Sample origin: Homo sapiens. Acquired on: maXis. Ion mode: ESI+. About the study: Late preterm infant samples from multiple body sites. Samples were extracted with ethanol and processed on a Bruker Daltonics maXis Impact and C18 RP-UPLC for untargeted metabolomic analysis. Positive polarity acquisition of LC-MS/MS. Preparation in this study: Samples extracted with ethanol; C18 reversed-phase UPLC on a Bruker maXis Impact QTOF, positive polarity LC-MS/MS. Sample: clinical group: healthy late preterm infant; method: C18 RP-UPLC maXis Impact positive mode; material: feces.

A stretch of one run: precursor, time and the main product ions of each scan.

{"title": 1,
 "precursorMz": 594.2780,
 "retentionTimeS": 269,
 "ms2": [[571.260, 100], [553.250, 66], [572.264, 24], [554.252, 18], [535.237, 11], [573.263, 10], [536.244, 6], [555.254, 6], [315.043, 5], [271.014, 4], [589.275, 4], [473.297, 4], [517.238, 4], [313.119, 4], [581.239, 3], [255.209, 3], [172.942, 3], [505.178, 3], [289.023, 2], [297.124, 2], [469.163, 2], [213.971, 2], [491.299, 2], [297.035, 2], [499.217, 2], [154.931, 2], [455.283, 2], [575.252, 2]]}

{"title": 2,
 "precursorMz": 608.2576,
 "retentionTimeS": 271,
 "ms2": [[585.239, 100], [469.263, 98], [487.273, 86], [451.251, 84], [586.244, 41], [433.241, 37], [470.266, 35], [567.231, 33], [488.274, 33], [587.259, 24], [452.251, 22], [568.235, 16], [434.246, 13], [284.993, 13], [471.268, 13], [505.283, 12], [549.222, 11], [255.210, 10], [489.279, 9], [531.211, 9], [205.039, 9], [187.030, 9], [253.197, 8], [555.233, 8], [249.067, 8], [231.054, 8], [453.256, 7], [303.005, 6]]}

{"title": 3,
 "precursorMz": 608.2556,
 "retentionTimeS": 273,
 "ms2": [[585.239, 100], [469.261, 87], [451.253, 83], [487.271, 73], [433.243, 52], [567.228, 30], [586.249, 28], [587.250, 27], [488.275, 22], [452.257, 22], [470.268, 20], [434.244, 19], [549.218, 16], [505.286, 15], [255.210, 12], [453.255, 12], [588.250, 11], [569.241, 11], [568.233, 9], [471.256, 9], [366.137, 8], [555.226, 8], [205.037, 8], [531.210, 8], [583.261, 8], [231.059, 8], [303.004, 8], [253.196, 7]]}

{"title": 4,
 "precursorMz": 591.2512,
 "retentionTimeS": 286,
 "ms2": [[582.244, 100], [581.241, 60], [583.249, 48], [285.123, 31], [582.750, 30], [299.140, 22], [509.221, 19], [567.228, 19], [591.254, 17], [569.239, 16], [286.130, 16], [571.261, 15], [584.257, 14], [297.125, 14], [337.105, 13], [568.228, 12], [589.359, 12], [313.121, 12], [287.137, 12], [508.212, 12], [510.231, 11], [523.233, 11], [543.227, 11], [564.231, 10], [565.241, 10], [298.129, 9], [284.114, 9], [511.226, 9]]}

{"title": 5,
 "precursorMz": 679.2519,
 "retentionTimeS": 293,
 "ms2": [[365.137, 100], [337.105, 61], [366.140, 22], [338.104, 10], [299.143, 4], [676.408, 3], [285.124, 3], [333.092, 3], [355.093, 2], [243.101, 2]]}

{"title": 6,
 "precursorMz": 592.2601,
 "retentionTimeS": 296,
 "ms2": [[571.263, 100], [569.242, 61], [583.255, 34], [285.122, 34], [582.247, 30], [553.243, 25], [572.262, 25], [584.254, 25], [570.248, 22], [299.139, 22], [287.138, 20], [590.244, 17], [313.118, 16], [509.221, 16], [581.235, 16], [551.240, 15], [590.752, 14], [286.132, 12], [453.271, 12], [297.123, 11], [271.108, 11], [582.748, 10], [267.111, 10], [284.119, 10], [289.029, 9], [253.198, 9], [365.134, 9], [567.222, 9]]}

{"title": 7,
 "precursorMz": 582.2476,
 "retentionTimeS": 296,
 "ms2": [[299.140, 100], [285.124, 47], [301.153, 21], [241.133, 19], [287.138, 18], [512.239, 14], [300.143, 13], [464.220, 10], [463.209, 10], [286.126, 9], [297.123, 9], [582.244, 8], [570.246, 6], [558.021, 6], [556.267, 6], [513.247, 5], [142.940, 5], [225.104, 5], [270.110, 4], [568.242, 4], [337.106, 4], [450.201, 4], [557.263, 4], [497.219, 4], [567.265, 3], [281.132, 3], [298.126, 3], [555.267, 3]]}

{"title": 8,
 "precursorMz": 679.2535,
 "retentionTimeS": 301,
 "ms2": [[365.136, 100], [337.105, 54], [366.140, 23], [338.110, 10], [299.140, 5], [367.139, 3], [365.197, 3], [583.253, 2]]}

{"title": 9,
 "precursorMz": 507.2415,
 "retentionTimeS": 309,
 "ms2": [[409.274, 100], [427.287, 29], [410.280, 28], [507.243, 22], [428.286, 12], [391.084, 7], [159.119, 6], [411.286, 6], [505.271, 5], [177.125, 4]]}

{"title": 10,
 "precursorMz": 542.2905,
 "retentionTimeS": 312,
 "ms2": [[162.113, 100], [337.102, 14], [483.217, 10], [381.184, 10], [339.168, 8], [163.115, 8], [484.217, 5]]}

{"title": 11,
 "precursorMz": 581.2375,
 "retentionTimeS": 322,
 "ms2": [[297.123, 100], [581.241, 49], [299.140, 43], [508.215, 31], [337.101, 28], [567.226, 24], [227.120, 20], [298.134, 19], [285.122, 19], [566.226, 17], [509.219, 16], [286.128, 15], [287.138, 15], [253.139, 14], [568.233, 14], [569.238, 13], [225.100, 12], [535.747, 11], [506.216, 11], [300.141, 11], [510.227, 10], [385.344, 10], [511.241, 9], [534.723, 9], [226.107, 9], [239.117, 9], [269.136, 9], [546.248, 9]]}

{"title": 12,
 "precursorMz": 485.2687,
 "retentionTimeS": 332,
 "ms2": [[162.113, 100], [163.116, 18], [426.190, 15], [125.097, 8], [342.176, 6], [97.104, 6], [215.023, 6], [391.083, 6], [105.035, 6], [285.064, 6], [142.937, 5], [197.012, 5]]}

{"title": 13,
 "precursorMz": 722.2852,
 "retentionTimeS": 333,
 "ms2": [[299.139, 100], [315.133, 46], [300.144, 19], [409.162, 17], [316.138, 12], [418.142, 9], [436.150, 7], [337.107, 7], [410.168, 6], [303.136, 6], [304.141, 4], [338.102, 2], [583.255, 2]]}

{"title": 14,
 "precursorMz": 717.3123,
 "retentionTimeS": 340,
 "ms2": [[299.139, 100], [300.142, 16], [431.183, 11], [432.187, 4]]}

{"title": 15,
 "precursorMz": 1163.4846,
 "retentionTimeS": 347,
 "ms2": [[581.239, 100], [583.252, 38], [582.243, 33], [584.259, 15], [299.139, 12], [880.376, 5], [879.370, 4], [508.213, 4], [581.141, 3], [580.233, 3], [285.123, 3], [566.229, 3], [585.258, 3], [509.209, 3], [867.358, 3], [253.134, 3], [337.106, 2]]}

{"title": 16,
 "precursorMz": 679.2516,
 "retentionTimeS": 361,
 "ms2": [[365.136, 100], [337.104, 55], [366.140, 21], [338.110, 11], [367.143, 3]]}

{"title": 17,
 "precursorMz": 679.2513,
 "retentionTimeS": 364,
 "ms2": [[365.136, 100], [337.105, 47], [366.140, 21], [338.110, 7], [367.143, 4], [243.099, 2]]}

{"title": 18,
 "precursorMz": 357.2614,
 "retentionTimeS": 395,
 "ms2": [[357.260, 100], [105.036, 25], [163.075, 22], [355.280, 11], [265.252, 6], [339.291, 6], [79.058, 5]]}

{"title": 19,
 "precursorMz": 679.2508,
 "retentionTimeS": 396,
 "ms2": [[337.105, 100], [365.137, 92], [366.140, 20], [338.107, 18], [339.106, 3]]}

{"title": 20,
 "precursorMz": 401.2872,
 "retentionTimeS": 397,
 "ms2": [[401.287, 100], [149.059, 13], [197.013, 13], [105.035, 11], [115.963, 9], [399.312, 9], [215.020, 8], [133.973, 6], [283.265, 6], [399.079, 6], [85.029, 6], [131.976, 6], [373.957, 6]]}

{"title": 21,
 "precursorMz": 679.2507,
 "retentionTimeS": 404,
 "ms2": [[365.136, 100], [337.104, 60], [366.139, 21], [338.109, 13], [367.141, 3]]}

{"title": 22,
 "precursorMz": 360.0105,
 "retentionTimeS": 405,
 "ms2": [[105.034, 100], [163.076, 95], [164.078, 10], [106.037, 8], [179.001, 4], [215.026, 4], [165.080, 2]]}

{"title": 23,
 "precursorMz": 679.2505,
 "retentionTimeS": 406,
 "ms2": [[365.136, 100], [337.104, 53], [366.139, 22], [338.107, 9], [367.140, 3]]}

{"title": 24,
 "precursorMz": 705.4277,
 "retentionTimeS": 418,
 "ms2": [[705.422, 100], [365.137, 23], [89.061, 13], [133.087, 12], [144.078, 6], [247.204, 5], [407.052, 5], [166.090, 4], [366.144, 4], [409.043, 4], [184.073, 4], [702.408, 4], [177.117, 3]]}

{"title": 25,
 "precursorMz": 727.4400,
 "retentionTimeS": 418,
 "ms2": [[727.437, 100], [133.085, 25], [89.060, 14], [144.072, 10], [177.111, 9], [188.104, 9], [725.423, 8], [407.204, 8], [124.081, 8], [184.073, 7], [724.425, 6]]}

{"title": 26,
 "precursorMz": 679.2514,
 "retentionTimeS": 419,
 "ms2": [[365.136, 100], [337.103, 61], [366.140, 25], [338.111, 11], [247.204, 6], [677.443, 4], [133.086, 4], [177.115, 3], [165.094, 2], [366.092, 2], [243.102, 2], [363.247, 2], [210.122, 2]]}

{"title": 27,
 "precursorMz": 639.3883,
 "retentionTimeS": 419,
 "ms2": [[639.383, 100], [636.383, 12], [133.088, 8], [637.349, 6], [365.129, 6], [247.206, 6], [636.870, 5], [177.114, 5], [637.414, 4], [89.059, 4], [131.072, 4]]}

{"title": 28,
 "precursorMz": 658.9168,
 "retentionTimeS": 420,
 "ms2": [[133.085, 100], [177.111, 50], [89.061, 47], [247.206, 43], [337.100, 37], [149.092, 32]]}

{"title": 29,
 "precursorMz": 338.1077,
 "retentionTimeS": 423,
 "ms2": [[337.105, 100], [338.108, 11]]}

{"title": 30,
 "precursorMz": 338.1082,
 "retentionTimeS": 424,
 "ms2": [[338.106, 100], [215.021, 18], [116.989, 17]]}

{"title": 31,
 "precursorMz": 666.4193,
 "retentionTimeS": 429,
 "ms2": [[666.420, 100], [663.466, 17], [664.461, 8], [144.079, 8], [663.423, 8], [337.106, 7], [133.087, 6], [89.060, 6], [177.113, 6], [663.921, 5], [622.030, 3], [377.216, 3], [351.253, 3], [166.091, 3], [407.061, 2]]}

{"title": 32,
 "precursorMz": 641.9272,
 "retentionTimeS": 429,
 "ms2": [[639.407, 100], [133.085, 81], [177.111, 66], [89.061, 64], [333.186, 58], [640.409, 51], [144.079, 49], [166.091, 39], [188.103, 23], [337.103, 23], [85.105, 17], [155.100, 17], [377.209, 17]]}

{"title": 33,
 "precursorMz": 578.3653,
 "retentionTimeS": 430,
 "ms2": [[578.366, 100], [575.411, 16], [133.086, 11], [575.353, 9], [576.414, 7], [575.857, 7], [89.061, 5], [177.114, 5], [166.090, 2], [377.214, 2], [576.358, 2], [221.138, 2], [333.186, 2], [134.089, 2], [337.105, 2], [144.077, 1], [289.165, 1], [339.288, 1], [341.308, 1], [124.080, 1], [365.134, 1], [149.061, 1]]}

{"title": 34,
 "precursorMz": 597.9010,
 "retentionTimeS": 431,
 "ms2": [[313.156, 100], [595.373, 57], [133.086, 53], [144.078, 42], [89.059, 40], [177.113, 38], [341.309, 33], [314.159, 30], [596.380, 26], [166.091, 22], [407.063, 18], [377.213, 17], [149.060, 17], [289.168, 15], [391.235, 14], [381.094, 13], [337.246, 13]]}

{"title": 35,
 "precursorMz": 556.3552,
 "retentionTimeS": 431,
 "ms2": [[556.351, 100], [133.088, 9], [553.342, 9], [89.058, 7], [553.841, 5], [188.101, 3], [377.213, 3], [333.187, 3], [144.077, 3], [337.104, 2], [554.351, 2], [371.211, 2], [166.090, 2], [407.056, 2]]}

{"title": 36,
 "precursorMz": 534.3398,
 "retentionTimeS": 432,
 "ms2": [[534.338, 100], [531.386, 45], [532.389, 23], [531.329, 16], [531.838, 9], [133.087, 8], [89.062, 7], [463.255, 5], [532.321, 5]]}

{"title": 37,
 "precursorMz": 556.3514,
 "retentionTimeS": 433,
 "ms2": [[556.353, 100], [89.062, 11], [553.341, 9], [553.848, 9], [133.085, 7], [177.111, 6], [289.166, 4], [333.187, 4], [144.077, 4], [391.085, 3], [337.107, 3]]}

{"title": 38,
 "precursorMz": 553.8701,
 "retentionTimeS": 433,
 "ms2": [[133.087, 100], [89.060, 52], [551.355, 41], [177.109, 33], [333.186, 30]]}

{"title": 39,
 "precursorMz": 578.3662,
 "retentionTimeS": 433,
 "ms2": [[575.414, 100], [578.365, 43], [576.417, 43], [149.060, 8], [133.086, 8], [337.107, 7], [163.076, 5], [365.139, 5], [261.113, 5], [338.108, 4], [576.255, 3]]}

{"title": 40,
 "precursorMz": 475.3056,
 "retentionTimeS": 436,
 "ms2": [[473.344, 100], [475.307, 40], [472.298, 10], [472.809, 7], [473.262, 6], [163.076, 5]]}

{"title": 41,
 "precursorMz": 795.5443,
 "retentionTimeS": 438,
 "ms2": [[795.543, 100], [133.087, 1]]}

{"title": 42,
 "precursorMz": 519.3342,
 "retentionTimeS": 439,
 "ms2": [[519.333, 100], [517.376, 22], [516.321, 10], [133.087, 7], [517.322, 7], [516.831, 5]]}

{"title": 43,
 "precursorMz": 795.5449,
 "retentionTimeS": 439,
 "ms2": [[795.544, 100], [89.061, 2]]}

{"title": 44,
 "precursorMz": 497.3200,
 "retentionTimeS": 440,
 "ms2": [[497.318, 100], [494.818, 12], [133.089, 8], [494.311, 8], [89.060, 7], [495.307, 6], [105.037, 5], [177.111, 4]]}

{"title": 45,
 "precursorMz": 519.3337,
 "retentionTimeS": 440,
 "ms2": [[517.372, 100], [519.331, 86], [516.326, 10], [516.823, 4]]}

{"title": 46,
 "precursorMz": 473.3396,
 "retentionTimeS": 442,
 "ms2": [[473.344, 100], [89.062, 6]]}

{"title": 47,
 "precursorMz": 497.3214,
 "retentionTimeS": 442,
 "ms2": [[497.318, 100], [494.318, 15], [133.088, 7], [494.805, 7], [105.034, 6], [177.108, 5]]}

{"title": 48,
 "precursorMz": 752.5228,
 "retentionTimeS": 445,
 "ms2": [[751.518, 100], [752.522, 38], [751.223, 1]]}

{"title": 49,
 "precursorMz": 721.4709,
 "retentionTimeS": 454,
 "ms2": [[721.472, 100], [184.073, 4], [718.308, 3], [337.105, 3], [663.469, 2], [719.305, 2]]}

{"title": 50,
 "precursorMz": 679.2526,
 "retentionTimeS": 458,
 "ms2": [[365.137, 100], [677.483, 90], [337.105, 43], [366.141, 20], [338.108, 5], [184.074, 4], [367.153, 3], [339.112, 2]]}

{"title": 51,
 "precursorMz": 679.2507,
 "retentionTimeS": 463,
 "ms2": [[365.136, 100], [337.104, 49], [677.482, 38], [366.139, 19], [338.107, 9], [133.086, 2], [538.512, 2]]}
